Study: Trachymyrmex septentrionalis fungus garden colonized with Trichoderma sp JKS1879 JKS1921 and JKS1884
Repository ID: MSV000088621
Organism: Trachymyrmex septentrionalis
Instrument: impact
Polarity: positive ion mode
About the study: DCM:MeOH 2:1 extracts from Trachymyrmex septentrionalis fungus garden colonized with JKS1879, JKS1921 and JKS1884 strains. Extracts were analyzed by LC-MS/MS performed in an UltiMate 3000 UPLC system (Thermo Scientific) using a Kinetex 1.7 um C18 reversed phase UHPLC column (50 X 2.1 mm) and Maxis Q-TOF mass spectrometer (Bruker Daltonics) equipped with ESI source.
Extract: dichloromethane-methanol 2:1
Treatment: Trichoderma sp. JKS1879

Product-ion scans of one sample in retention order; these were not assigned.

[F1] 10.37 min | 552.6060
95.0921:2
133.0907:3
254.2786:3
267.2646:16
270.3109:7
272.2898:6
282.3130:7
284.2942:2
284.3250:4
285.3078:3
286.3462:2
296.3301:82
297.3334:19
298.3428:4
299.3438:2
300.3224:14
307.2597:3
311.2881:3
324.3629:5
338.3741:3
339.3725:2
356.3891:30
357.3892:13
358.3973:4
534.5978:12
535.5945:3
550.6274:100
552.6055:99

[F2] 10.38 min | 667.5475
132.0956:1
213.0670:1
255.2251:1
283.2527:1
284.2631:3
311.2959:2
383.1258:1
439.1975:4
440.2044:4
441.2105:1
495.2669:4
495.3501:1
496.2713:7
497.2713:4
498.2621:1
551.3087:1
552.3246:5
553.3377:3
608.3962:2
609.4019:2
622.0417:1
663.7157:1
664.4499:1
664.7267:5
665.4679:1
665.5068:1
665.7387:4
667.5479:100

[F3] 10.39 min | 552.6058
267.2682:13
268.2708:5
270.3151:3
272.2912:4
282.3131:5
284.2933:4
284.3289:6
294.3216:2
296.3310:71
297.3343:18
298.3434:4
300.3265:8
301.3283:2
324.3690:4
328.3560:3
338.3786:3
352.3897:3
356.3886:25
357.3916:4
534.5373:3
534.5931:9
535.6006:2
550.6254:100
552.6057:85

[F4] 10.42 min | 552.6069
267.2700:12
268.2731:2
268.2977:3
270.3163:4
272.2946:3
282.3164:5
284.2968:4
284.3307:5
296.3315:84
297.3347:17
298.3433:3
300.3246:12
301.3288:5
324.3632:3
338.3859:4
356.3882:33
357.3933:8
534.5912:12
535.5944:4
550.6274:94
552.6051:100

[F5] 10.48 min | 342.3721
109.0995:4
143.1598:3
156.1738:3
157.1795:3
185.2175:3
201.0121:4
215.0288:3
240.2677:5
254.2840:100
255.2876:30
256.2841:7
257.2975:3
272.2938:47
273.2965:12
282.3124:20
283.3212:3
286.2896:3
300.3171:4
310.3415:6
322.1259:3
340.3925:99
342.3709:25

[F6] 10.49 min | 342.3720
156.1437:3
156.1681:3
184.2059:8
185.2086:4
198.2254:6
212.2369:4
226.2592:4
240.2701:9
241.2771:3
254.2829:100
255.2904:21
256.2975:10
258.1083:3
272.2932:40
273.2903:10
282.3149:9
296.3312:5
298.3472:3
310.3385:7
340.3235:3
340.3938:58

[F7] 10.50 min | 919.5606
476.2515:10
477.2624:30
491.2394:20
492.2463:10
505.2512:10
506.2696:26
518.2321:18
519.2694:10
531.2360:11
534.2563:15
535.2244:15
535.2715:13
536.2455:18
549.2485:9
563.2651:35
564.2642:10
578.2871:72
579.2876:21
591.2625:19
592.2636:13
604.2717:29
605.2755:14
622.2804:38
623.2775:19
901.5493:31
902.5615:18
903.5611:11
919.5655:100

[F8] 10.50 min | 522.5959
109.1139:1
198.2226:1
212.2434:1
244.2596:1
256.2932:1
268.3008:5
269.2981:1
270.2846:1
270.3143:5
272.2906:1
282.3156:2
284.3192:1
286.3139:1
296.3324:5
297.3399:1
300.3204:1
310.3537:1
311.3000:1
328.3554:3
353.3874:1
356.3942:1
407.2377:1
504.5255:1
506.5548:1
507.5621:1
520.4346:1
520.5789:2
522.5944:100

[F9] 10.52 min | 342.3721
100.1224:6
128.1507:5
156.1788:3
170.1880:5
184.2093:4
188.2045:5
212.2403:4
226.2630:3
240.2729:12
241.2790:3
254.2831:100
255.2561:3
255.2902:14
256.2953:11
272.2958:72
273.2998:8
282.3179:15
283.3202:8
285.1176:3
296.3354:6
301.3370:3
310.2692:3
310.3408:6
340.3955:68
342.3727:18

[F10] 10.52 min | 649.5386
107.0924:1
191.1094:1
213.0935:1
253.1047:1
254.2902:1
300.2914:1
309.2725:1
311.2852:2
313.3133:1
323.3215:1
325.2137:1
328.3593:1
340.3936:4
356.3916:1
366.3992:1
370.3656:1
391.2966:1
453.8455:1
481.3454:2
482.3700:1
498.0138:1
526.4837:1
592.6695:1
632.6951:1
646.7208:2
647.4554:1
647.7308:3
649.5372:100

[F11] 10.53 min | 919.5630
293.1066:16
311.1098:29
476.2664:17
477.2655:26
491.2393:15
503.2527:20
506.2753:27
507.2727:21
518.2297:40
519.2728:21
535.2634:26
536.2367:45
537.2421:25
549.2365:19
563.2671:61
564.2719:25
578.2883:76
579.2812:21
591.2680:22
592.2615:15
604.2675:24
609.2711:21
622.2791:79
623.2756:31
651.2816:29
652.2899:17
902.5443:18
919.5650:100

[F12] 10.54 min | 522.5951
96.0985:1
114.1346:1
211.1317:1
268.2988:10
269.3011:1
270.2664:1
270.3173:5
271.3261:1
272.2905:1
282.3177:2
283.3246:1
284.3288:1
286.3524:1
296.3333:10
297.3340:2
300.3185:2
310.3492:1
324.3653:1
328.3547:4
329.3461:1
339.3791:1
352.3553:1
356.4016:3
447.2155:1
506.4668:1
506.5566:2
520.5812:4
522.5947:100

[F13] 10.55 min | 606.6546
111.1190:2
123.1236:2
191.1384:1
201.1382:1
256.2626:2
267.2706:10
268.2708:2
295.2944:2
296.3313:11
298.3097:2
300.3293:2
310.3128:2
311.3565:1
323.1945:1
323.3302:7
324.3301:1
328.3549:2
338.3808:2
340.3984:2
341.3995:1
352.3924:9
353.4021:2
356.3784:1
370.3774:1
590.6628:6
591.6587:3
604.6545:3
606.6537:100

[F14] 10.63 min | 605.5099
267.2703:2
283.2609:2
284.2646:1
284.3293:1
296.3270:1
300.3286:1
323.3302:2
324.3307:1
352.3952:1
356.3896:1
437.3199:1
590.6525:1
602.6186:1
605.5108:100

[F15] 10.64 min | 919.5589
476.2624:4
477.2688:3
503.2471:4
504.2505:2
505.2508:2
521.2518:2
531.2350:14
532.2399:4
559.2393:8
560.2415:3
591.2604:100
592.2619:35
593.2672:9
609.2673:2
659.2869:14
660.2966:6
676.2758:2
677.2975:40
678.2964:17
679.3048:2
887.5275:2
919.5558:15

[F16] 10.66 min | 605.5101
267.2672:1
283.2632:1
296.3303:1
323.3300:1
352.3990:1
605.5106:100

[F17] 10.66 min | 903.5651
460.2236:13
461.2297:5
492.2499:21
493.2526:7
505.2225:8
515.2446:7
519.2368:26
520.2444:78
521.2485:26
522.2517:5
533.2549:4
547.2676:5
548.2780:11
549.2805:4
575.2657:12
576.2686:6
593.2749:12
594.2779:4
606.2830:83
607.2867:32
608.2868:8
635.2839:13
636.2855:5
703.3470:5
885.5510:12
886.5609:25
887.5633:11
903.5641:100

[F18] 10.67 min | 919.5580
147.1205:8
175.1104:5
299.0665:5
311.1092:8
476.2402:5
503.2516:10
504.2431:6
506.2491:5
531.2466:22
532.2424:12
536.2363:7
545.2344:5
547.2670:5
559.2209:10
563.2602:4
564.2821:6
591.2585:100
592.2576:43
609.2766:12
659.2832:18
660.2825:10
677.2955:54
678.2987:23
679.2965:7
887.5829:6
889.5390:5
901.5488:5
919.5591:33

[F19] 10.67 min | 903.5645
460.2245:20
461.2285:8
492.2505:22
493.2557:9
505.2230:10
506.2280:4
515.2438:5
519.2385:29
520.2454:88
521.2487:30
522.2529:5
547.2681:7
548.2768:17
549.2792:6
575.2634:13
576.2654:5
593.2754:14
594.2782:5
606.2834:84
607.2860:30
608.2906:7
635.2869:17
636.2890:7
703.3483:5
885.5510:10
886.5616:23
887.5669:12
903.5654:100

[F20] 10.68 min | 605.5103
267.2696:1
296.3309:1
323.3271:1
352.3899:1
437.3271:1
605.5104:100

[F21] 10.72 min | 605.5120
267.2683:12
268.2709:2
270.3122:2
277.1927:1
282.3217:1
284.2945:2
284.3315:2
296.3292:7
297.3373:2
298.3505:1
299.3583:1
310.2871:1
323.3300:5
324.3224:1
324.3593:1
326.3757:2
340.3927:2
352.3537:2
352.3931:8
354.3768:1
356.3930:1
505.5271:1
548.6057:1
588.6451:1
590.6563:2
602.6376:2
603.4750:3
605.5141:100

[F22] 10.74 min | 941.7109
253.0742:16
317.2119:13
335.2202:46
377.2704:19
447.3487:20
461.3596:22
541.3901:22
613.4194:15
629.4841:16
671.4944:19
683.4906:24
684.4945:17
701.4948:30
702.4969:19
713.4928:16
724.5223:17
740.5900:37
741.5236:16
765.5372:53
766.5251:27
835.6063:47
836.6060:31
853.6179:100
854.6135:71
855.6295:13
923.7175:14
924.7042:14
941.7007:16

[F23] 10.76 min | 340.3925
126.0752:4
147.0896:5
191.0093:4
254.2828:6
255.1248:5
268.3000:4
272.2820:5
338.3702:10
340.3920:100

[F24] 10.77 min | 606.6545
115.0890:2
247.2378:2
267.2679:8
268.2696:5
270.3313:2
284.3270:4
296.3338:7
297.3381:5
300.3218:4
323.3312:9
324.3322:3
326.3831:3
327.3703:1
328.3538:3
338.3730:3
339.3827:2
340.3909:4
352.3897:8
352.4032:7
353.3963:2
354.3843:3
356.3854:2
370.3694:3
534.4836:1
536.4766:1
590.6451:5
604.6669:4
606.6550:100

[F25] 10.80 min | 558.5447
135.1252:17
139.1163:20
150.9565:17
201.0074:20
242.0280:19
269.3130:17
283.2645:100
296.3415:17
309.2781:77
310.2730:57
400.4082:18
522.5702:19
556.5533:36

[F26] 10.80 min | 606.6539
97.1123:2
109.0895:2
267.2425:2
267.2693:9
268.2731:3
270.3112:3
282.3134:2
283.2590:2
284.3341:2
296.3301:7
297.3287:3
298.3115:3
300.3283:2
323.3278:8
324.3266:2
328.3515:3
333.3405:2
338.3707:2
340.3920:2
341.3984:2
352.3565:3
352.3943:10
370.3617:2
535.4691:3
536.4759:3
590.6594:4
604.6668:8
606.6534:100

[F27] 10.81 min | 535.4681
282.2799:1
282.3151:1
284.3308:5
285.3338:1
300.3263:1
535.4681:100

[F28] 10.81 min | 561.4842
256.3000:1
284.2898:1
284.3293:4
310.3489:1
312.3268:1
312.3596:3
340.3911:2
559.4361:1
559.5164:3
561.4838:100

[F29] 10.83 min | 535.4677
284.3306:5
285.3331:1
300.3272:1
535.4685:100

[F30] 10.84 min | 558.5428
97.1052:4
109.1042:6
121.1054:4
125.0984:8
135.1208:4
149.1333:6
247.2437:9
265.2484:16
266.2574:3
267.2575:3
283.2538:12
306.2785:3
309.2348:8
309.2777:100
310.2821:16
371.3048:3
515.0872:3
545.4512:3
556.5726:3

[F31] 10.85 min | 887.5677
96.0923:2
121.1037:1
124.0826:2
205.2104:1
246.1748:1
283.0124:3
284.0168:2
304.0034:1
322.1646:1
331.2869:1
463.3329:1
473.2339:2
488.2556:1
515.2516:2
516.2468:1
533.2457:2
565.2878:2
575.2567:2
576.2537:1
593.2773:2
594.2772:2
603.5281:2
715.5833:1
827.5196:3
827.5662:4
833.3188:1
870.5664:2
887.5699:100

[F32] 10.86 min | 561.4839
256.2994:1
284.3021:1
284.3315:3
312.3611:1
340.3922:1
393.2974:1
559.5151:1
561.4825:100

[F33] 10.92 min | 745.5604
145.1016:4
184.0762:12
206.1292:3
225.1322:3
241.0997:3
253.1948:3
307.2955:3
317.2076:4
319.2194:5
326.2103:4
334.1801:4
391.1783:3
451.3563:3
501.2491:4
521.3007:12
550.4670:3
592.4286:3
594.9752:4
601.4802:3
605.5729:4
617.4985:3
633.4349:30
634.4439:7
643.6038:3
657.4861:3
709.5991:3
743.5416:5
745.5575:100

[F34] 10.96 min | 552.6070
239.2359:2
242.2796:3
254.2855:3
267.2687:9
268.2730:3
268.2985:5
270.3167:2
272.2940:4
282.3144:7
284.3333:4
296.3303:67
297.3326:19
298.3332:4
300.3262:15
312.3596:3
324.3564:4
338.3798:3
356.3874:36
357.3902:6
358.4009:3
534.5960:16
535.6035:4
549.5451:2
549.6204:3
550.4931:3
550.6266:90
552.6048:100

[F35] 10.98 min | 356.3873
282.3129:12
283.3184:4
300.3262:100
301.3273:18
302.3348:3
310.3449:4
311.3594:2
354.4078:94

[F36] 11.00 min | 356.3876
282.3150:10
300.3249:100
301.3283:19
310.3462:3
354.4092:54

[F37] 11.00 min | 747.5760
123.1162:2
137.0657:2
147.1246:2
159.0448:2
184.0759:3
193.0809:2
207.1090:4
213.1095:2
235.0562:2
239.2127:2
255.1130:1
357.2360:1
411.1923:3
433.3136:2
463.3044:2
489.3622:2
523.3329:3
524.3266:2
525.3507:1
605.5594:2
633.4352:9
634.4326:2
635.4533:10
636.4623:7
637.4648:2
707.4969:3
745.5619:17
747.5758:100

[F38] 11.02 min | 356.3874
282.3160:10
300.3257:100
301.3297:21
302.3324:3
354.4081:44

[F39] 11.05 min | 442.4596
116.1064:6
128.1164:5
136.9610:5
168.8721:4
221.1064:4
226.2559:5
282.3192:19
283.3193:9
294.3118:4
300.3248:16
311.3532:6
329.3577:4
336.3576:10
338.3773:54
339.3803:20
340.3551:5
340.3954:65
341.4029:15
354.2221:6
354.3596:7
356.3865:100
357.3900:5
381.2271:5
423.4625:6
424.4490:11
439.4993:5
440.4642:6
442.4612:9

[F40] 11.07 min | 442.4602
100.1196:7
132.1346:7
137.9669:6
189.0968:5
198.2331:6
241.0227:6
259.2382:7
282.3120:22
296.3282:9
300.3298:20
301.3283:14
328.3559:6
338.3790:65
339.3759:24
340.3429:7
340.3925:100
341.3954:24
342.4059:7
356.3882:85
357.3984:25
424.4528:19
425.4585:6
439.4728:6
440.4716:10

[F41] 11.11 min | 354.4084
123.0421:1
155.1425:1
163.0711:1
181.0329:1
186.1944:1
222.0109:1
282.3143:4
300.3249:21
301.3358:2
310.3474:2
354.4081:100

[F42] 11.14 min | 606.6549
137.0579:1
137.1381:2
158.9958:2
265.2566:2
267.2686:6
284.2952:2
284.3303:2
295.2842:2
296.3333:9
310.3452:2
323.3351:11
324.3321:3
326.3758:3
328.3577:4
338.3745:2
340.3929:3
352.3522:3
352.3861:6
353.3945:2
354.3798:2
366.4055:2
590.6585:3
591.6637:2
604.4547:2
604.5507:1
604.6382:3
604.6790:4
606.6558:100

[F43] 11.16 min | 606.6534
95.0870:1
99.0747:1
165.1663:1
203.0253:2
267.2660:8
268.2762:1
282.2829:2
282.3184:2
284.2842:2
284.3292:5
285.3291:1
296.3326:5
300.3264:3
312.3538:1
323.3293:8
324.3341:4
328.3525:3
340.3954:2
352.3956:8
357.4092:1
459.2874:1
588.6346:2
588.6853:1
590.6533:4
591.6674:2
604.5980:2
604.6763:7
606.6539:100

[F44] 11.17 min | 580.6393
111.1232:3
239.2382:3
256.2636:7
267.2665:6
268.3009:7
270.3134:9
282.3145:8
284.2962:4
296.3307:25
300.3259:69
301.3270:18
312.3274:6
324.3274:3
324.3617:12
325.3540:4
325.3782:4
326.3783:4
327.3841:4
328.3581:7
338.3874:4
352.3863:9
562.6269:8
563.6379:3
577.5726:4
577.6428:3
578.5369:4
578.6560:100
580.6357:55

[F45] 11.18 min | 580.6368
239.2345:6
242.2870:3
267.2891:3
268.3047:3
272.2910:6
282.3158:10
284.2733:3
284.3264:8
285.3334:3
295.3086:4
296.2987:3
296.3360:12
300.3266:97
301.3248:25
323.3304:3
324.3588:14
325.3635:3
328.3591:7
338.3722:3
339.3850:3
352.3762:7
353.3882:3
562.6255:6
563.6331:5
577.6560:4
578.6580:100
578.9372:3
580.6367:66

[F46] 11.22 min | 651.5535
133.0926:2
135.1235:1
181.1640:2
211.0934:1
217.0877:1
270.2815:1
282.2762:2
296.3312:2
313.2911:1
323.1034:1
324.3665:1
328.3645:1
336.3650:2
357.4002:2
367.2801:1
385.1786:1
488.3116:2
592.6888:2
648.7390:20
649.5356:1
649.6414:2
649.7475:11
651.5543:100

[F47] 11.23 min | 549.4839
107.0580:4
209.0830:3
212.1371:4
240.2715:3
242.2838:6
254.2885:3
267.2646:18
268.2734:7
270.3128:4
272.2990:14
282.3206:6
283.3221:4
284.3271:6
294.3177:5
296.2863:9
296.3300:100
297.3359:10
298.2816:4
300.3243:13
310.3067:3
340.3975:3
355.7279:4
356.3870:41
528.3563:4
534.5912:6
535.5945:5
547.3819:6
549.4854:78

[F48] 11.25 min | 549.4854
178.1026:3
186.1818:4
239.2408:3
242.2861:6
256.2958:5
267.1251:3
267.2673:22
268.2622:4
268.3052:7
270.3186:10
272.2937:6
284.3289:10
296.3309:83
297.1855:4
298.3435:5
300.2751:5
300.3272:11
324.3612:5
328.3596:4
338.3748:6
340.3849:3
352.3896:3
356.3862:52
534.4996:5
534.5861:13
547.3410:7
547.4639:4
549.4862:100

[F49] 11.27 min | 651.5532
121.1050:1
147.0996:1
171.1184:1
195.1429:1
211.0280:1
254.2770:1
279.2330:1
301.3257:1
310.3110:1
312.3588:1
328.3575:2
337.3612:1
380.3964:1
399.2755:1
413.0752:1
483.3740:1
489.3656:1
632.6625:2
648.5552:1
648.6765:1
648.7420:12
649.4667:1
649.5457:1
649.7395:17
651.5519:100

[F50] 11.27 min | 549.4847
109.1026:4
133.9816:4
267.2701:18
268.2740:6
268.2947:8
270.3159:8
272.2952:3
282.2763:5
282.3059:9
284.3252:5
295.2958:3
296.2422:4
296.2654:3
296.3281:100
297.3318:8
299.3615:4
300.3353:9
326.3778:5
335.1610:4
338.3796:6
352.4013:4
356.3897:40
531.2981:4
534.5933:8
535.5978:5
547.3538:4
547.4499:4
549.4854:76

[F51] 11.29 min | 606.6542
109.1066:4
123.1192:2
138.1026:1
163.0799:1
267.2655:16
282.3110:2
284.3284:3
296.2836:1
296.3298:11
298.3489:2
300.3309:3
323.3328:7
324.3282:4
325.3206:1
328.3582:1
338.3747:3
340.3920:5
352.3624:3
352.3926:14
354.3711:2
356.3844:1
357.4112:2
371.3426:1
454.4912:1
590.6578:5
604.4360:2
604.6751:5
606.6534:100
